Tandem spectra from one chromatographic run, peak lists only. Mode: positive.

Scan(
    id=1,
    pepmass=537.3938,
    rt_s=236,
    x=[123.043,143.085,159.116,165.089,167.071,245.137,265.090,309.162,335.187,435.236,517.268,519.323,535.304,535.316],
    rel_int=[33,42,47,35,38,51,58,43,44,37,42,58,100,95]
)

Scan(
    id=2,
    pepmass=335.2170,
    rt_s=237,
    x=[98.110,105.068,117.068,122.035,175.078,177.086,184.070,199.076,217.086,235.101,237.113,282.706,290.099,333.134],
    rel_int=[50,48,53,61,56,56,56,50,48,51,48,54,50,100]
)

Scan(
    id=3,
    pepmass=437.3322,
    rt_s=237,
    x=[109.063,137.068,148.071,251.122,273.191,276.210,277.100,317.186,349.205,377.238,393.228,419.273,420.273,435.235],
    rel_int=[20,17,16,17,16,16,16,17,21,27,16,43,18,100]
)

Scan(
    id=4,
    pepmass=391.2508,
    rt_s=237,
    x=[67.954,105.069,138.070,149.020,163.069,173.096,193.126,236.096,250.092,277.144,347.217,373.192,375.208,389.187],
    rel_int=[35,49,41,39,46,61,45,83,56,35,42,100,56,61]
)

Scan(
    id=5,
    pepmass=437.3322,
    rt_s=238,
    x=[145.105,151.069,160.059,165.092,237.065,267.151,277.113,337.157,377.229,393.234,419.276,420.276,434.231,435.235],
    rel_int=[17,15,16,23,15,17,18,22,16,20,39,23,19,100]
)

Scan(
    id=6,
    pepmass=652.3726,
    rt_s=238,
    x=[120.078,125.000,131.086,159.078,161.097,184.074,235.122,295.154,335.176,351.208,393.186,649.350,650.328,652.382],
    rel_int=[14,13,14,13,14,100,12,12,13,19,12,13,13,20]
)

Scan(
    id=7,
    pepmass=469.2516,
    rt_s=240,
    x=[123.042,209.121,215.142,229.084,233.105,243.117,251.124,267.121,351.186,367.210,449.258,466.267,467.253,467.278],
    rel_int=[38,39,39,47,47,36,58,41,37,41,42,47,98,100]
)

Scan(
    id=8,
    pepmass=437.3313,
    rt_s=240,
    x=[167.068,194.954,208.133,231.123,233.077,233.111,263.126,267.162,373.213,417.262,419.231,419.278,420.244,435.235],
    rel_int=[16,12,16,14,14,24,19,16,14,12,16,31,15,100]
)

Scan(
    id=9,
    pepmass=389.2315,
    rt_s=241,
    x=[95.050,119.047,125.092,131.046,137.058,167.072,217.080,218.073,231.127,235.091,237.082,245.057,263.061,387.235],
    rel_int=[44,53,49,43,52,83,100,58,41,46,45,54,45,48]
)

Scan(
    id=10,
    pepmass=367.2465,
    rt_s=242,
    x=[105.025,111.046,118.064,141.969,142.079,150.096,157.099,165.066,207.098,278.257,307.152,320.149,365.193,365.234],
    rel_int=[33,38,31,32,32,30,51,32,30,34,37,30,98,100]
)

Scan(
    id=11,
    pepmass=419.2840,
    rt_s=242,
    x=[131.086,149.021,163.076,163.110,167.070,175.107,181.047,191.100,206.074,213.128,331.108,335.185,403.251,417.231],
    rel_int=[70,56,70,73,100,63,65,58,81,85,60,94,71,57]
)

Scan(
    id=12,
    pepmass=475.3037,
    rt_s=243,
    x=[123.040,131.086,149.093,165.055,171.103,173.097,245.138,249.148,250.148,251.161,253.137,335.182,457.250,461.243],
    rel_int=[21,44,19,21,20,25,29,52,29,100,19,23,20,20]
)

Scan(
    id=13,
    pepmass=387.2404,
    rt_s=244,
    x=[133.097,155.082,168.059,181.058,191.070,221.113,222.063,231.072,248.091,253.085,265.095,282.089,282.244,307.102],
    rel_int=[55,93,53,50,100,55,59,50,54,95,59,62,55,56]
)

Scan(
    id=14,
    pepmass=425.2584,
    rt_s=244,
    x=[49.908,74.052,94.072,123.043,125.066,135.084,189.129,205.126,320.171,349.189,422.223,422.264,423.229,423.269],
    rel_int=[40,39,38,42,38,60,38,51,43,40,43,60,100,51]
)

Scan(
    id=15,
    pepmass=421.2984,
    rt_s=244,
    x=[105.068,119.085,161.062,165.084,167.069,223.134,239.127,251.160,265.153,289.074,335.185,353.100,361.198,419.240],
    rel_int=[17,16,12,17,13,12,15,21,16,14,22,15,13,100]
)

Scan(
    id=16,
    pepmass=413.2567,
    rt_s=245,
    x=[119.083,135.047,151.036,152.046,161.135,167.068,183.112,193.124,194.080,203.208,207.062,233.144,285.075,411.248],
    rel_int=[83,66,81,57,73,70,60,100,71,52,57,55,73,95]
)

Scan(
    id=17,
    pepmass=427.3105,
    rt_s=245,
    x=[51.030,58.007,117.070,123.056,128.057,155.110,159.082,167.074,176.048,190.087,249.053,249.143,424.245,425.215],
    rel_int=[69,67,71,74,67,64,66,64,91,68,69,85,97,100]
)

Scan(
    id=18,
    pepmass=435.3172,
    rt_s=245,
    x=[147.046,181.048,251.128,291.195,319.144,335.180,336.188,348.218,373.228,375.223,377.233,417.258,433.222,433.256],
    rel_int=[38,40,50,38,54,100,50,43,43,43,38,50,78,62]
)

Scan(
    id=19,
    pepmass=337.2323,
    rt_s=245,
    x=[105.072,115.052,135.077,147.085,155.084,161.100,184.789,265.010,279.206,291.164,301.359,319.180,333.207,335.189],
    rel_int=[24,21,33,20,20,26,21,21,21,20,24,53,21,100]
)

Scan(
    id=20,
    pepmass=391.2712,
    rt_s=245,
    x=[91.076,97.108,136.049,157.119,163.114,213.127,217.145,227.125,233.118,249.120,290.106,373.254,375.209,389.192],
    rel_int=[51,48,62,53,74,52,73,69,51,60,50,71,68,100]
)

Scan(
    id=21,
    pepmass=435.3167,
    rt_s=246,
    x=[107.087,123.049,163.039,173.131,188.148,251.122,251.164,319.154,321.164,335.182,417.263,418.244,419.272,433.257],
    rel_int=[22,22,24,20,30,29,20,21,26,100,67,27,37,51]
)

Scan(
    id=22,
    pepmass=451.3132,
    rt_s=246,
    x=[249.149,251.123,293.169,335.183,336.188,337.183,349.198,377.194,393.222,394.233,433.255,448.240,448.283,449.252],
    rel_int=[11,20,10,100,44,13,23,17,22,11,23,12,13,43]
)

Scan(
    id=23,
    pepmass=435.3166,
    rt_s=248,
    x=[109.066,149.093,167.104,181.052,201.065,251.123,335.182,377.224,415.237,417.225,417.260,420.280,433.222,433.255],
    rel_int=[36,43,32,55,41,54,92,63,40,40,100,56,46,76]
)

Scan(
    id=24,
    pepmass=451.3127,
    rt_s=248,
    x=[145.100,151.073,153.091,249.154,251.124,291.151,309.163,335.183,336.189,349.198,375.210,377.190,433.255,449.251],
    rel_int=[10,11,10,12,14,15,21,100,13,12,21,15,29,36]
)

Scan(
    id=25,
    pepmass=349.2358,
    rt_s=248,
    x=[97.065,105.072,107.049,109.103,130.077,143.090,175.074,187.116,199.166,203.071,206.010,218.116,221.072,347.185],
    rel_int=[64,64,94,69,65,67,94,74,64,68,66,65,67,100]
)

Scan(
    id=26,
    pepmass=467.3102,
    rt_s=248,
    x=[141.016,151.045,165.087,209.115,233.113,251.126,252.124,265.139,307.149,309.157,351.173,367.179,393.188,465.265],
    rel_int=[22,21,29,23,25,100,22,27,27,23,39,29,20,53]
)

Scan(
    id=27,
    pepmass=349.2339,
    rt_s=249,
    x=[54.975,83.049,91.053,117.073,135.027,142.076,146.065,148.076,163.110,165.026,171.115,210.080,248.141,347.186],
    rel_int=[40,38,50,66,38,44,40,38,37,37,48,37,41,100]
)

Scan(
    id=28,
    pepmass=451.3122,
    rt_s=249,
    x=[233.113,251.124,252.122,265.153,309.165,317.170,335.182,336.187,349.201,361.240,377.193,393.223,433.262,449.252],
    rel_int=[12,25,14,17,34,14,100,38,27,17,23,24,31,32]
)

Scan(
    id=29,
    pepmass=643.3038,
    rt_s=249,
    x=[115.057,121.061,125.062,167.071,181.050,191.071,223.142,233.076,235.105,349.200,387.152,391.207,417.155,418.153],
    rel_int=[24,25,23,100,89,58,24,24,21,32,26,21,58,21]
)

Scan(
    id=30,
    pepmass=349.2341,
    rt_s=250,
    x=[107.090,109.066,132.087,137.000,153.031,153.053,164.066,201.054,205.123,235.140,255.146,257.180,333.196,347.183],
    rel_int=[69,85,67,80,65,67,68,76,67,67,100,69,96,79]
)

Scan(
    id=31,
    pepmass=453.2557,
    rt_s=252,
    x=[125.092,209.077,251.123,283.144,291.160,293.139,309.167,335.191,336.189,351.207,433.252,434.261,436.278,451.261],
    rel_int=[14,21,15,12,11,22,26,20,17,11,16,16,13,100]
)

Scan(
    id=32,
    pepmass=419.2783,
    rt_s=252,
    x=[107.086,125.095,126.096,157.087,163.078,167.071,171.102,181.050,213.113,214.118,227.129,231.121,245.135,402.207],
    rel_int=[19,35,13,20,12,23,24,12,72,16,100,29,25,12]
)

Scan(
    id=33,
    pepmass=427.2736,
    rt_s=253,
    x=[89.905,105.068,123.046,123.080,147.044,161.094,171.104,185.052,211.094,261.114,267.119,345.146,412.190,425.247],
    rel_int=[32,45,48,37,42,40,63,31,100,34,71,31,30,49]
)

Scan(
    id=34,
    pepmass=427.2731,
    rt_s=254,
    x=[107.081,125.094,163.038,171.101,176.041,205.049,211.097,217.143,239.124,243.123,261.115,267.147,299.161,425.250],
    rel_int=[69,93,82,79,94,70,100,82,75,80,74,80,87,72]
)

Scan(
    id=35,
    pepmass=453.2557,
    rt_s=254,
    x=[91.053,105.070,147.120,151.075,164.039,209.079,210.080,215.033,261.113,299.137,363.208,433.256,434.269,451.269],
    rel_int=[12,14,18,12,11,16,11,12,17,12,11,18,13,100]
)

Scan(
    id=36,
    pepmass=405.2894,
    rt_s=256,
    x=[97.102,105.071,107.085,125.096,153.089,171.101,217.142,227.128,245.140,259.172,369.225,387.238,388.247,403.207],
    rel_int=[16,13,31,29,22,100,57,53,61,18,21,44,18,15]
)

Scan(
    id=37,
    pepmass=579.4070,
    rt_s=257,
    x=[184.070,267.150,279.164,337.199,379.208,381.223,463.268,464.267,465.289,521.309,523.324,561.335,563.354,577.334],
    rel_int=[22,31,25,22,31,21,77,23,31,28,20,41,32,100]
)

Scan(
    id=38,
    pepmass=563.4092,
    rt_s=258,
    x=[149.096,167.067,191.070,195.094,209.125,291.140,335.181,337.205,365.165,377.186,447.265,505.321,547.361,561.339],
    rel_int=[18,27,21,20,19,24,25,23,22,22,25,22,22,100]
)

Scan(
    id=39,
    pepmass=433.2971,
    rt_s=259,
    x=[147.044,149.094,160.990,163.074,182.055,208.074,225.111,307.192,333.164,377.231,417.217,417.271,431.200,431.206],
    rel_int=[49,56,46,52,52,54,53,48,100,89,49,48,60,61]
)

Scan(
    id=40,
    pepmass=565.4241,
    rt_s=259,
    x=[161.096,167.070,189.084,191.106,291.189,307.148,347.139,351.199,447.277,463.274,547.357,562.339,563.279,563.353],
    rel_int=[13,9,14,10,10,13,10,10,11,14,14,11,15,100]
)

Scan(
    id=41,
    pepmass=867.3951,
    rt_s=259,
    x=[131.085,153.056,167.070,173.059,181.048,182.052,208.144,225.077,386.128,419.238,429.245,517.156,641.220,642.222],
    rel_int=[24,21,75,26,100,22,24,22,26,24,21,24,33,32]
)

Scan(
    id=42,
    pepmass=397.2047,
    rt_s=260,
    x=[121.029,123.045,147.045,151.040,163.038,165.053,175.039,176.042,189.055,190.059,207.139,245.120,309.073,327.086],
    rel_int=[8,8,33,16,17,12,100,16,18,7,7,20,7,18]
)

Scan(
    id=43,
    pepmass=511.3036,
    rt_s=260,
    x=[105.071,149.097,163.109,167.065,184.071,205.120,209.118,245.071,249.150,251.120,508.315,509.242,509.308,511.299],
    rel_int=[69,76,76,75,72,70,78,69,71,68,90,97,89,100]
)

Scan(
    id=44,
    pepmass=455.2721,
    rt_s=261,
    x=[105.072,107.086,125.095,126.099,171.102,189.112,211.094,221.119,245.139,263.072,267.122,268.123,447.948,453.280],
    rel_int=[10,9,21,9,32,8,54,7,23,8,100,9,7,14]
)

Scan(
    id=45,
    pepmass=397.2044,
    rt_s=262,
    x=[95.084,109.106,119.051,147.042,151.038,152.049,161.062,163.038,165.049,175.040,176.045,245.117,294.048,395.239],
    rel_int=[17,19,21,26,26,26,18,19,18,100,49,29,21,18]
)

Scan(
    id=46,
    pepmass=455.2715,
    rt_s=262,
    x=[107.084,123.082,137.061,149.101,171.103,211.092,212.097,225.054,245.142,267.120,269.119,452.255,453.207,453.278],
    rel_int=[43,21,15,26,18,43,21,17,46,100,15,15,15,15]
)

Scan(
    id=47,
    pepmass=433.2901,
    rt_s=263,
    x=[97.101,107.086,125.096,171.101,172.106,227.129,228.130,241.142,245.138,246.143,397.216,415.236,416.249,431.246],
    rel_int=[20,18,21,100,13,96,19,12,93,28,16,25,11,12]
)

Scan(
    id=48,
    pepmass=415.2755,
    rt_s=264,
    x=[95.056,97.102,107.051,107.088,119.085,125.096,151.038,167.072,171.102,189.117,191.106,227.127,299.678,399.264],
    rel_int=[12,19,17,21,15,49,13,27,100,20,14,69,12,15]
)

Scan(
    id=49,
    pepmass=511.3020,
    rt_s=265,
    x=[107.090,123.042,125.096,165.127,189.126,191.048,231.138,245.136,267.121,268.123,321.229,323.146,403.248,509.288],
    rel_int=[30,25,25,24,21,21,28,30,100,26,21,36,22,41]
)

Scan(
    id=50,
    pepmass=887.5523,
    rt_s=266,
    x=[137.058,167.069,181.102,189.124,259.158,309.167,365.151,434.241,452.272,455.223,456.227,457.225,507.300,563.355],
    rel_int=[10,9,9,10,10,8,10,8,9,100,31,8,9,8]
)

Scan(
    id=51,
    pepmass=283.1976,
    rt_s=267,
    x=[107.049,108.051,119.081,128.067,133.066,135.082,147.082,148.081,159.110,162.988,166.067,211.046,258.167,281.177],
    rel_int=[100,16,12,10,16,10,14,10,10,11,10,10,13,11]
)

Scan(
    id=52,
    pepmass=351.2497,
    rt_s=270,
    x=[116.063,153.088,180.097,185.046,191.103,203.083,205.126,223.089,223.116,248.140,261.146,300.187,333.208,349.198],
    rel_int=[55,59,53,50,53,53,51,50,50,57,51,54,67,100]
)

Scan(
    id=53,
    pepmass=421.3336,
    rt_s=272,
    x=[96.043,161.057,162.073,165.082,170.094,174.109,175.049,195.098,207.107,324.778,361.237,376.856,403.278,419.247],
    rel_int=[17,28,19,18,16,17,19,20,19,19,32,17,22,100]
)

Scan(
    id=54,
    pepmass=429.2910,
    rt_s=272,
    x=[91.030,123.044,131.094,157.100,179.146,205.049,208.099,216.077,223.155,235.086,298.144,333.211,357.100,427.250],
    rel_int=[25,41,23,30,22,100,23,22,24,38,27,23,50,26]
)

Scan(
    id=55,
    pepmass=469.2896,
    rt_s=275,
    x=[105.070,109.066,121.064,125.097,127.076,133.069,133.098,135.082,148.061,211.097,327.140,366.216,423.379,467.254],
    rel_int=[89,81,100,91,63,94,95,67,61,74,68,60,60,64]
)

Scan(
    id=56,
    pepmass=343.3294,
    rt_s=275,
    x=[52.910,105.035,119.089,149.091,150.916,163.074,183.034,183.173,183.203,201.068,222.119,240.233,241.237,245.071],
    rel_int=[5,8,5,5,6,5,5,12,5,5,6,100,10,5]
)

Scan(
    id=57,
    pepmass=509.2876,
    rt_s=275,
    x=[112.891,131.091,135.081,153.066,167.105,175.075,179.103,184.078,199.152,241.121,307.188,336.190,489.245,507.299],
    rel_int=[31,50,35,28,36,28,35,36,36,29,33,29,28,100]
)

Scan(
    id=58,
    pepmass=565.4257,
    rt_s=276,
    x=[133.100,251.126,265.137,279.154,291.194,321.201,382.229,405.255,447.272,545.357,546.340,547.359,562.351,563.357],
    rel_int=[8,12,8,7,6,8,8,7,10,10,7,8,12,100]
)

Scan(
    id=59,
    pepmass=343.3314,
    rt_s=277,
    x=[105.034,107.045,111.088,131.086,159.067,161.057,179.106,183.174,189.047,234.117,240.232,241.228,246.140,265.049],
    rel_int=[28,10,11,18,13,10,11,15,11,12,100,20,12,11]
)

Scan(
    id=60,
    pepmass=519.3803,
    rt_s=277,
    x=[109.063,164.120,173.098,215.146,317.175,335.177,401.229,403.215,420.245,461.289,500.303,501.307,501.324,517.309],
    rel_int=[34,28,35,28,35,43,24,32,27,34,29,32,27,100]
)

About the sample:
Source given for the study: LapTop
Acquired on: maXis
Study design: 47 runs from 96-well plate positions, measured on a maXis instrument.
Dataset: LapTop v2
